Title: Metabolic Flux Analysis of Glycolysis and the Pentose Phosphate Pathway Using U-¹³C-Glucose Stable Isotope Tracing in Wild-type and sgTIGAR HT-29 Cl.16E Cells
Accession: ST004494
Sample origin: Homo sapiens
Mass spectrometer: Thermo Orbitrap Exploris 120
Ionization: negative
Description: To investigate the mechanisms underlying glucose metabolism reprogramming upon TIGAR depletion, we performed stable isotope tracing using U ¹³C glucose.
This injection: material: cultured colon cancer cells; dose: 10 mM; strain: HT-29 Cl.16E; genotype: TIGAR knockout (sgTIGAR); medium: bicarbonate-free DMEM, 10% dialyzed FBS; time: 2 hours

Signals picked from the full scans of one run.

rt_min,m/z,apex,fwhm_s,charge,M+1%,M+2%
0.08,141.017,2.2e6,9,-,-,-
0.22,141.017,2.1e6,2,-,-,-
0.34,409.311,9.4e6,2,1,32,5
0.35,433.140,9.8e6,2,1,26,5
0.35,607.070,3.2e6,2,1,31,92
0.35,623.065,2.1e6,2,1,35,94
0.35,489.277,2.0e6,2,1,33,7
0.35,473.283,5.1e7,2,1,32,5
0.35,485.283,1.6e7,2,1,31,7
0.35,343.170,7.8e6,2,1,25,4
0.35,374.245,2.9e7,2,1,21,3
0.35,388.155,2.2e7,2,1,26,4
0.35,205.160,4.5e6,2,1,16,-
0.35,404.150,3.7e6,2,1,25,-
0.36,141.017,3.0e6,9,-,-,-
0.36,465.304,1.4e7,2,1,26,4
0.36,899.346,2.1e6,2,1,67,78
0.37,473.218,7.2e6,2,1,26,5
0.37,365.267,5.9e6,2,1,20,-
0.37,819.518,3.6e6,2,1,50,15
0.37,479.284,3.0e6,2,1,26,-
0.37,321.211,2.8e6,2,1,11,-
0.37,363.252,2.0e6,2,-,-,-
0.37,485.077,2.3e8,3,1,24,61
0.37,461.033,2.7e7,2,1,22,99
0.37,489.071,2.2e7,3,1,23,5
0.37,293.179,1.7e7,2,1,14,5
0.37,339.200,1.7e7,2,1,23,5
0.37,488.052,1.3e7,3,1,22,65
0.37,465.027,9.3e6,2,1,23,8
0.37,471.062,3.3e6,2,-,-,-
0.37,211.134,2.3e6,2,-,-,-
0.37,751.248,2.3e6,2,1,39,60
0.37,490.962,2.1e6,2,-,-,-
0.38,283.264,9.6e7,3,1,19,2
0.38,325.184,2.9e7,3,1,18,4
0.38,709.328,1.7e7,2,1,42,60
0.38,223.028,7.0e6,5,1,6,9
0.38,468.062,6.5e6,3,1,27,67
0.38,707.312,6.0e6,2,1,39,52
0.38,239.060,2.2e6,4,-,-,-
0.38,329.249,2.2e6,3,1,29,-
0.38,305.249,3.0e6,2,-,-,-
0.38,289.087,2.2e6,2,1,24,-
0.39,281.249,3.9e7,3,1,20,4
0.39,681.296,2.8e7,2,1,37,70
0.39,303.233,1.2e7,3,1,24,-
0.39,337.236,7.4e6,3,1,19,-
0.39,203.087,6.0e6,3,-,-,-
0.39,301.217,4.2e6,3,1,33,-
0.39,155.027,4.0e6,1,-,-,-
0.39,691.211,2.9e6,2,1,35,57
0.39,737.232,2.6e6,2,1,39,67
0.39,685.289,2.4e6,2,1,40,-
0.39,491.052,2.1e6,3,-,-,-
0.39,265.148,5.4e7,2,1,14,5
0.39,311.169,3.3e7,3,1,19,4
0.39,202.079,9.9e6,3,1,17,-
0.39,327.233,4.1e6,3,-,-,-
0.39,279.233,3.9e6,3,1,25,-
0.40,255.233,2.0e8,3,1,17,1
0.40,297.153,1.5e7,3,1,17,5
0.40,253.217,1.3e7,3,1,17,11
0.40,249.150,4.0e6,2,1,19,-
0.40,269.249,4.0e6,3,1,20,-
0.40,213.186,2.3e6,1,-,-,-
0.40,267.233,2.2e6,3,1,27,-
0.40,241.217,6.3e6,3,1,18,-
0.40,844.607,5.4e6,6,1,57,18
0.40,370.278,3.1e6,4,1,29,-
0.40,818.592,6.0e6,6,1,46,18
0.40,746.513,4.8e6,4,1,51,-
0.41,816.576,1.4e7,6,1,49,-
0.41,297.244,3.8e6,4,-,-,-
0.41,790.560,1.4e7,6,1,48,-
0.41,227.202,1.4e7,3,1,15,-
0.41,788.545,7.6e6,5,1,45,-
0.41,365.139,6.7e6,3,1,24,-
0.41,356.263,4.4e6,4,-,-,-
0.41,720.498,3.8e6,3,1,56,-
0.41,748.529,2.2e6,4,-,-,-
0.42,171.139,1.1e7,2,1,11,-
0.42,722.514,2.5e6,4,1,49,15
0.42,213.186,8.1e6,2,1,17,-
0.42,762.529,5.7e6,5,1,47,24
0.42,342.247,3.4e6,4,1,25,-
0.43,328.232,1.2e7,3,1,19,6
0.43,225.186,4.6e6,3,1,19,-
0.43,354.247,3.0e6,4,1,26,6
0.43,269.212,4.4e6,3,1,21,-
0.43,195.139,2.5e6,2,-,-,-
0.43,764.544,2.1e6,5,1,37,-
0.44,199.170,2.4e7,2,1,15,1
0.44,211.170,5.2e6,2,1,13,-
0.45,185.155,2.5e7,2,1,13,-
0.45,271.228,2.8e6,4,1,20,-
0.46,269.131,9.5e6,2,1,16,-
0.46,197.155,6.5e6,3,1,14,-
0.46,209.155,2.7e6,5,1,18,-
0.47,171.139,2.7e7,2,1,11,-
